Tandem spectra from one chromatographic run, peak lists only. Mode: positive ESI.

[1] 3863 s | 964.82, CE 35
694.3515   78,
876.6580   100,
920.1166   76,
950.7092   31

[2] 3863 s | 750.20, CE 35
286.3543   21,
505.5857   17,
536.4276   54,
550.9621   22,
644.3968   54,
651.9697   28,
689.4510   53,
704.5131   20,
732.4234   100

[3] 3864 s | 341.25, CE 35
109.0190   2,
120.8923   2,
135.0824   4,
164.8764   3,
196.9671   5,
203.1232   2,
225.0576   3,
244.9980   3,
247.2756   4,
269.1041   2,
271.1179   2,
294.9713   5,
305.0690   8,
323.2880   100,
324.2199   3

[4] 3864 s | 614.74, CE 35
187.1170   23,
223.1771   35,
262.8199   26,
301.9679   20,
320.2083   33,
369.1343   34,
377.1614   51,
406.0123   46,
440.0865   30,
441.7533   32,
461.0927   41,
490.0928   34,
494.5264   22,
504.8490   29,
515.5380   36,
541.3016   100,
547.7433   42,
567.1330   71,
579.8476   40,
583.1055   22,
596.1344   82,
597.1420   47

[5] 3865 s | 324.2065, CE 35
212.1414   3,
268.1666   100

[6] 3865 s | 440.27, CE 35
145.1477   8,
159.0394   15,
190.1798   8,
193.1784   7,
200.9148   7,
227.1066   7,
236.1032   6,
261.0683   11,
281.2683   8,
295.3284   9,
323.1826   7,
353.2940   7,
366.0011   7,
371.2434   10,
376.8917   7,
380.3906   8,
386.8697   12,
404.4234   12,
405.1354   13,
422.2631   100,
423.2898   23,
431.5291   13

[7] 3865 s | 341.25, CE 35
149.1906   5,
187.1902   3,
197.1370   3,
281.1233   2,
295.2520   5,
305.1672   5,
323.2488   100

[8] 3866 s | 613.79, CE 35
191.1172   26,
366.2992   21,
413.3720   67,
433.2737   75,
483.1962   34,
498.0186   98,
544.5015   90,
546.1425   61,
547.3914   69,
550.8063   35,
572.4146   48,
577.0729   39,
594.6187   100,
596.1270   26,
611.8378   34

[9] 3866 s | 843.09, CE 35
383.2601   75,
614.2704   29,
640.4852   79,
716.0222   26,
734.1395   18,
774.7670   52,
806.0984   65,
824.9362   100

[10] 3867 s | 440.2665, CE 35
187.1790   25,
236.9168   53,
265.2433   25,
269.1693   27,
277.2555   83,
279.1344   24,
295.3616   22,
343.9406   78,
353.3040   52,
380.2544   15,
381.3507   62,
385.7758   62,
386.7567   46,
391.3176   32,
399.1819   85,
403.9923   70,
412.2542   43,
420.8137   22,
422.0567   30,
422.6876   64,
423.4452   100

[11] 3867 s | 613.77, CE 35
181.0708   27,
340.0816   25,
357.3187   38,
516.2211   16,
549.4421   45,
567.1806   43,
582.8918   26,
594.7579   86,
595.4219   100,
596.8051   93

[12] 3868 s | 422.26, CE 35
146.9574   40,
155.1940   57,
181.1035   47,
195.0577   19,
213.0817   39,
237.0291   50,
243.0389   26,
276.8484   51,
279.1034   37,
283.0743   54,
299.3364   38,
337.0067   21,
348.2384   25,
368.8653   19,
372.3415   43,
373.0860   20,
387.0162   28,
391.0121   61,
392.7818   37,
404.2804   100,
404.9471   33,
407.2412   24

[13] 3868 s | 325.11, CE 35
149.1017   3,
163.1201   2,
210.9431   2,
212.0159   3,
222.9467   3,
253.2624   2,
266.9467   2,
268.1482   100,
269.2469   98,
271.0950   7,
281.0959   7,
288.9663   11,
307.2104   24

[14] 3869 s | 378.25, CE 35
115.0395   19,
123.0435   9,
135.0448   16,
150.9140   18,
156.8520   17,
162.8729   24,
175.1024   12,
178.9975   22,
216.8085   10,
228.1051   12,
277.2061   9,
287.2054   10,
288.2067   24,
289.1507   10,
314.8223   15,
315.9257   9,
328.8609   47,
342.7868   100,
346.9683   25,
360.0854   42,
360.9365   74,
363.0033   16

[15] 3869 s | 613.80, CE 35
328.9919   41,
335.1424   16,
341.2939   11,
400.4665   35,
413.0048   26,
425.5059   30,
438.9446   15,
441.6876   26,
451.3340   16,
479.1058   20,
500.0981   10,
517.1761   18,
529.3352   36,
537.2582   26,
548.9433   11,
553.5043   38,
567.6027   17,
575.2775   20,
576.9760   61,
585.5594   29,
595.2988   100,
596.4972   24

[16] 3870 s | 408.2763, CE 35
157.1903   10,
184.9052   11,
239.2214   13,
257.1818   14,
274.7100   10,
286.8561   4,
301.3329   11,
313.2260   15,
318.0234   6,
323.1607   5,
331.0271   10,
334.3733   8,
337.2246   5,
355.3936   12,
359.2328   39,
367.0536   20,
372.4499   4,
373.1684   10,
379.1468   4,
390.2698   46,
391.3823   100,
392.4129   9

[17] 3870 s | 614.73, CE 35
308.9378   66,
349.1290   58,
434.4306   26,
511.6542   34,
517.2064   84,
551.3155   44,
554.4818   40,
558.9269   62,
568.0373   98,
570.4783   33,
576.9174   80,
585.7691   19,
596.6958   100

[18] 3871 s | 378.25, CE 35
115.1165   11,
135.1227   14,
151.0462   22,
160.9090   10,
165.2154   10,
196.8238   12,
213.2682   32,
221.1114   9,
249.0604   25,
258.9939   26,
266.1713   17,
269.1115   18,
280.2890   12,
284.3082   11,
287.0722   18,
301.1627   22,
329.2979   46,
334.9102   16,
342.9081   37,
359.3291   42,
360.3161   100,
361.1748   82

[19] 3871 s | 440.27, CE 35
145.1497   14,
161.0589   52,
250.9072   21,
267.1625   13,
268.8420   13,
287.1545   28,
293.2205   25,
348.3165   15,
364.9092   13,
373.0538   28,
380.2258   24,
386.7255   32,
394.1315   31,
404.8892   60,
411.8633   51,
415.9906   14,
421.4002   35,
422.3144   100,
423.4086   36,
428.0987   41,
430.7789   27,
432.1564   14

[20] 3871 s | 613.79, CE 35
243.1331   16,
245.0003   14,
311.1825   18,
381.3204   85,
434.0185   39,
437.3831   14,
443.3845   38,
481.2869   11,
483.2426   9,
507.4762   18,
514.1324   19,
520.0128   60,
521.6660   22,
533.5399   11,
539.3209   24,
541.6910   33,
551.4941   43,
554.7022   9,
567.2242   26,
595.5598   16,
596.3301   100,
606.3644   25

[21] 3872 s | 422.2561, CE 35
169.0063   19,
175.1825   26,
223.1248   19,
228.9179   43,
243.1016   17,
253.1248   31,
265.2307   21,
269.1185   20,
271.2540   32,
273.1390   19,
297.2911   16,
311.2437   42,
319.0569   33,
332.0253   20,
337.3339   74,
355.2966   62,
369.2483   18,
377.2235   46,
381.0838   20,
386.9775   100,
390.9609   49,
404.4610   74

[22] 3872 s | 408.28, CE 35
139.1190   4,
149.0820   7,
156.9588   4,
158.0518   7,
160.8801   9,
186.9277   12,
227.1619   10,
233.1840   11,
241.0079   9,
248.1236   8,
269.1449   11,
277.2050   10,
306.2574   4,
317.0005   14,
323.1615   11,
337.3622   29,
341.4223   30,
355.2776   8,
359.4212   5,
377.0585   7,
390.7540   100,
391.4752   63

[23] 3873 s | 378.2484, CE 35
113.0680   16,
118.8945   13,
141.0810   32,
145.0381   19,
149.1055   38,
152.9302   17,
162.9706   16,
167.1497   29,
189.0100   35,
194.8309   15,
237.0698   43,
247.1871   14,
254.8109   19,
289.0753   51,
310.7797   18,
329.0441   50,
335.0656   30,
341.1200   14,
343.0703   85,
360.2434   73,
361.0461   100,
361.7099   16

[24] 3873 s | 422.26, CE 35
157.0297   33,
213.1576   15,
257.1183   12,
261.2590   17,
279.0569   48,
283.3013   27,
285.3033   35,
311.1204   31,
333.2217   39,
337.3838   84,
345.2985   14,
353.1557   19,
355.2556   20,
358.8230   13,
369.1028   42,
373.1931   16,
381.3325   13,
386.9390   31,
391.2134   50,
404.2384   100,
405.2194   81,
420.1502   12

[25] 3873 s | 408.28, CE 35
215.2062   8,
223.8730   5,
266.9591   6,
287.1331   12,
302.3618   16,
322.2112   5,
327.2135   19,
336.0368   12,
337.3833   23,
341.3566   44,
344.6832   7,
346.8194   10,
348.2392   13,
355.1507   5,
358.3811   16,
359.4394   21,
366.7003   14,
373.3548   20,
376.7018   9,
390.4465   100,
391.3897   54,
398.8894   13

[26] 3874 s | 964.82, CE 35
552.8954   52,
636.5319   90,
640.7481   100,
832.5422   69

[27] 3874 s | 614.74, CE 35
220.8234   8,
325.1576   25,
333.0110   46,
414.2761   25,
423.4247   7,
426.4747   21,
434.4866   5,
443.8032   36,
454.3078   22,
467.3560   17,
470.2151   10,
470.8256   20,
494.0336   6,
511.5342   14,
515.6219   24,
517.0214   26,
543.2475   7,
565.2897   17,
583.4310   7,
586.7845   6,
596.2080   13,
597.3528   100

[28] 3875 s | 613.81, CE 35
275.2886   25,
324.3931   18,
329.1936   40,
357.1271   35,
371.6592   27,
427.3099   35,
433.2573   22,
454.3790   22,
481.1216   41,
488.6799   100,
493.3088   42,
535.4739   43,
572.6642   28,
577.0960   47,
578.1883   23,
592.9052   22,
595.5674   45

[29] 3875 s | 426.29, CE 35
167.0096   11,
214.2390   11,
273.0374   15,
284.1085   9,
285.0992   26,
293.7749   10,
314.2893   29,
324.2211   8,
325.1928   20,
333.7868   12,
352.1985   9,
353.9343   11,
358.9073   9,
366.3473   34,
380.0195   8,
381.3701   11,
390.2617   21,
391.2790   23,
396.3650   18,
408.3866   100,
409.4378   55,
416.9112   21

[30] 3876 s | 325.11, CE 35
110.9973   4,
169.1048   3,
189.0895   3,
207.1172   4,
241.1770   4,
259.1494   10,
268.1896   100,
269.1707   97,
280.8713   3,
289.1104   26,
307.3000   26

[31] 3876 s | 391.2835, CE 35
126.8861   10,
141.1437   10,
146.9585   8,
148.9667   100,
150.0415   11,
167.0508   19,
176.8817   9,
192.8718   7,
203.1866   7,
216.2540   9,
248.9700   8,
260.8934   11,
279.0460   39,
279.9437   18,
329.3443   9,
342.7823   54,
356.2731   8,
357.3138   15,
361.2402   29,
372.2209   13,
374.4205   38,
375.2506   7

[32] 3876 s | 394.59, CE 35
157.0493   2,
166.8039   6,
235.1685   4,
267.7054   3,
283.0971   4,
285.0727   6,
322.2002   4,
323.1217   4,
341.2527   5,
345.1929   5,
348.3629   4,
353.0503   2,
358.4187   12,
359.2258   5,
363.2366   3,
364.2101   3,
376.2183   26,
377.2459   100,
385.7004   5

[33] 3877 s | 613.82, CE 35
200.9805   38,
243.2116   47,
285.2587   11,
367.1406   15,
425.4269   22,
427.1776   55,
441.2794   23,
468.5061   23,
469.8779   19,
471.3058   24,
498.7303   16,
501.1161   12,
508.6135   10,
523.2072   40,
560.3176   9,
575.9761   35,
577.7300   13,
579.5370   23,
582.4216   43,
594.8707   100,
595.6241   58,
596.3972   53

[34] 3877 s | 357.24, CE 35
120.8500   3,
157.0732   3,
177.1476   2,
241.0961   2,
243.2377   3,
283.2722   3,
316.2880   2,
321.1960   16,
333.8328   3,
338.1920   3,
339.2939   100

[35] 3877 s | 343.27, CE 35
247.2321   2,
307.2998   4,
325.2554   100,
326.2745   3

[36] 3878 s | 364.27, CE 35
126.9514   13,
133.0021   11,
135.0316   12,
154.9307   8,
156.9213   12,
163.0880   12,
185.0629   33,
199.2153   8,
203.0557   11,
233.2285   12,
246.1500   10,
274.1002   13,
279.2005   17,
305.1440   26,
314.2745   9,
315.1282   13,
329.1698   13,
332.9170   46,
334.2568   10,
336.2438   15,
346.2526   76,
347.2440   100

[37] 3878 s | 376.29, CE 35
153.1406   7,
166.8925   15,
171.0550   14,
180.9890   20,
182.9866   11,
205.0786   10,
248.7834   16,
284.7654   7,
285.7661   10,
291.3122   20,
296.0721   7,
301.1729   7,
305.1399   32,
307.2504   20,
313.1201   20,
316.6638   23,
327.1654   87,
332.1611   16,
341.2155   80,
345.2933   14,
357.8814   100,
359.0772   95

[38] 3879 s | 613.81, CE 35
181.0948   15,
290.8896   12,
414.3699   12,
433.0248   66,
486.3251   29,
504.7805   27,
514.7946   22,
535.7680   21,
538.0135   11,
549.4689   8,
551.4955   9,
554.1200   24,
564.3409   9,
567.0408   12,
569.6577   22,
572.8069   19,
577.3767   25,
578.8528   8,
586.5038   10,
595.3862   100,
596.7884   43,
603.9817   22

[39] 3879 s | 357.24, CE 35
235.1946   2,
245.1049   2,
264.1358   3,
297.1559   4,
321.3572   10,
339.2863   100

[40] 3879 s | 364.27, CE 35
132.9383   18,
140.9491   7,
152.9355   14,
187.1581   7,
193.0656   10,
208.7738   6,
212.7644   17,
225.1010   20,
265.1514   19,
283.0181   18,
292.1457   12,
305.3744   19,
318.3092   35,
322.7590   3,
329.0393   27,
346.2709   76,
347.2823   100

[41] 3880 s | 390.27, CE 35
169.0632   3,
179.1208   3,
187.1316   2,
213.2679   5,
215.0878   4,
232.2495   4,
241.9569   3,
243.9952   6,
264.8523   2,
273.1919   6,
277.0215   3,
283.3513   3,
325.3995   5,
337.1894   2,
341.2444   100,
345.0733   10,
353.6962   2,
354.6508   4,
355.3618   93,
359.1964   33,
361.8730   4,
373.3839   17

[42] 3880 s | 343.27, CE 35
175.1116   2,
249.2841   2,
282.8478   3,
307.2038   4,
308.1142   2,
325.2463   100

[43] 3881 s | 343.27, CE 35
255.1194   2,
281.0459   3,
297.0568   4,
307.1272   6,
308.1719   4,
310.9584   5,
325.3696   100

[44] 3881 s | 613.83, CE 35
177.0718   30,
369.4475   31,
395.1179   20,
399.2473   28,
425.1339   19,
443.2199   100,
485.2041   42,
499.3961   14,
515.0906   24,
524.7678   48,
536.8033   57,
540.4040   33,
554.5605   46,
570.5778   24,
576.6342   51,
578.8560   28,
582.5445   71,
594.2090   36,
595.0408   26,
595.7226   81

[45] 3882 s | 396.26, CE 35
148.9223   3,
171.1646   3,
212.0152   2,
233.9709   4,
239.0637   7,
242.1505   9,
305.9545   10,
329.2588   5,
335.3927   9,
339.3081   2,
347.0388   2,
349.9460   11,
350.9792   2,
352.3031   3,
361.1168   3,
365.1725   5,
378.3059   100,
379.2568   28,
387.4108   12

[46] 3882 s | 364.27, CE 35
107.1101   9,
149.1462   5,
154.9126   7,
156.9641   30,
165.0590   9,
167.1544   19,
169.0698   12,
215.1232   5,
223.1158   20,
226.9796   7,
244.1824   6,
261.2782   6,
277.2814   8,
286.9379   3,
301.2480   9,
305.2992   28,
315.0627   16,
318.2068   14,
321.2725   3,
329.1649   18,
343.8335   6,
347.1361   100

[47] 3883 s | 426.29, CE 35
142.9949   16,
159.1332   23,
173.1400   22,
184.8132   20,
215.2203   11,
225.1058   15,
234.1602   18,
260.8603   10,
281.3380   13,
312.9593   10,
315.0616   19,
321.1496   14,
322.9908   13,
332.3047   10,
334.9442   20,
341.4017   11,
345.3022   10,
366.2789   22,
381.1492   20,
385.3063   21,
408.3922   98,
409.3568   100

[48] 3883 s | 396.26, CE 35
123.1578   4,
139.1217   5,
163.0714   12,
169.0891   7,
171.1094   3,
265.3196   14,
275.3055   8,
307.9097   4,
335.7516   13,
350.3588   24,
351.2754   35,
355.0066   10,
369.7557   17,
378.3459   100,
379.2846   45,
385.2919   8

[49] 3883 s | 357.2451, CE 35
160.8835   2,
171.9903   4,
187.1134   2,
223.0573   2,
238.9174   3,
251.2248   12,
265.3162   2,
271.2480   4,
298.9635   4,
310.1953   5,
323.3937   10,
339.2021   2,
341.2293   100,
342.2261   6

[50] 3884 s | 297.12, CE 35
142.8452   4,
159.0005   2,
170.9509   4,
195.1205   6,
197.2099   8,
201.0972   3,
206.9963   8,
213.0865   5,
215.2747   2,
224.9753   6,
239.0201   8,
243.1286   18,
251.0636   2,
255.1224   4,
255.8707   2,
256.7395   2,
260.9238   23,
268.9096   5,
270.1170   5,
278.1693   11,
279.2189   100,
288.6918   9

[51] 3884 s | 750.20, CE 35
301.3010   100,
400.8558   44,
561.6611   55,
570.4175   88,
652.6736   97,
689.3581   69,
703.6387   78,
705.8798   38,
722.2452   35,
732.2152   46

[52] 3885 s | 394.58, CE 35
127.0218   28,
153.9766   44,
172.1286   80,
208.9032   33,
229.1760   55,
240.1855   30,
248.1404   36,
277.1792   55,
281.1824   24,
295.1709   100,
301.0198   22,
302.1107   46,
304.1409   19,
316.3644   42,
337.1553   50,
348.0491   15,
357.2711   22,
358.2663   22,
358.9841   54,
374.1873   43,
375.9698   14,
376.6759   88

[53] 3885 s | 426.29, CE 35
137.0608   11,
185.0223   7,
199.1275   6,
255.2275   11,
272.2425   6,
275.2212   11,
283.3228   9,
308.3165   12,
327.3131   9,
340.3160   6,
355.3724   22,
364.2816   11,
365.2738   9,
367.2978   15,
374.0814   7,
377.3589   11,
380.1035   26,
382.1068   12,
405.9127   14,
408.2219   100,
409.2682   26,
417.9340   8

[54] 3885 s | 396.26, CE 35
112.8804   4,
133.0493   7,
140.8707   7,
171.1036   7,
227.0356   5,
244.0149   4,
252.1773   4,
253.1378   11,
270.1229   5,
272.3410   9,
274.3125   5,
298.3694   4,
299.9490   4,
305.7524   27,
326.8969   5,
342.7415   6,
346.9904   4,
355.1216   7,
365.4183   19,
378.0833   100,
379.2057   13,
388.3682   4

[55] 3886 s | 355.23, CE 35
109.1187   2,
164.9236   4,
185.1143   4,
217.1328   4,
224.9344   8,
227.2267   6,
239.0949   2,
261.2508   6,
265.1838   5,
279.3393   5,
293.2574   3,
295.2905   3,
296.1401   3,
309.3800   9,
313.9221   27,
319.2754   3,
337.2127   100

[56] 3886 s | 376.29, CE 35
110.9922   9,
120.9042   12,
126.8534   12,
169.1759   10,
210.9839   35,
234.8920   20,
239.1384   11,
243.1758   10,
247.1819   22,
259.2729   12,
287.2213   15,
290.7296   22,
295.3353   14,
305.1348   16,
307.0760   12,
313.1945   21,
327.1198   72,
340.0297   12,
341.1397   100,
345.2527   14,
355.6811   19,
357.7195   73

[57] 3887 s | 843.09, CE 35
448.9831   48,
780.8065   29,
790.2604   100,
824.4968   34

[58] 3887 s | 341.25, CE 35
195.9406   2,
217.1354   3,
305.2401   5,
313.0307   2,
322.7117   3,
323.3263   100

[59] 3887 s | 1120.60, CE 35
634.3162   55,
879.0542   100,
990.1351   39,
1022.7354   61,
1033.4980   91,
1102.6451   42

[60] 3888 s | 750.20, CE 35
307.8450   19,
344.0865   43,
409.0599   63,
411.9654   13,
423.0290   15,
444.1312   59,
447.2030   100,
489.4980   38,
504.5585   14,
513.1074   48,
521.2242   32,
561.5305   26,
619.5059   47,
686.6760   16,
689.3564   15,
706.7052   19,
712.2682   23,
713.9710   74,
720.7776   59,
732.4001   59

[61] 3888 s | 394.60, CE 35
151.1939   8,
153.1735   5,
183.0391   4,
223.1974   6,
237.2383   3,
239.2678   3,
281.2366   3,
289.0211   6,
290.1230   8,
292.3134   4,
292.9658   5,
303.9804   4,
306.2706   3,
308.2421   13,
310.9772   7,
331.1379   6,
341.2122   9,
344.8712   4,
358.9221   6,
363.1317   4,
376.1882   26,
377.2575   100

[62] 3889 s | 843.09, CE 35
558.7693   74,
620.4193   35,
705.2678   25,
731.0464   100,
779.0132   42,
824.5741   77

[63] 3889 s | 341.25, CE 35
139.1012   3,
143.0725   4,
151.1854   3,
196.0064   4,
257.0811   2,
259.2990   4,
267.3239   2,
279.3259   4,
305.0111   4,
323.2829   100

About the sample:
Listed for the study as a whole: food metagenome, blank sample
Mass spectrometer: LTQ-FT (Thermo Fisher Scientific)
This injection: organism: food metagenome; food: Lactic acid bacteria beverages
Dataset: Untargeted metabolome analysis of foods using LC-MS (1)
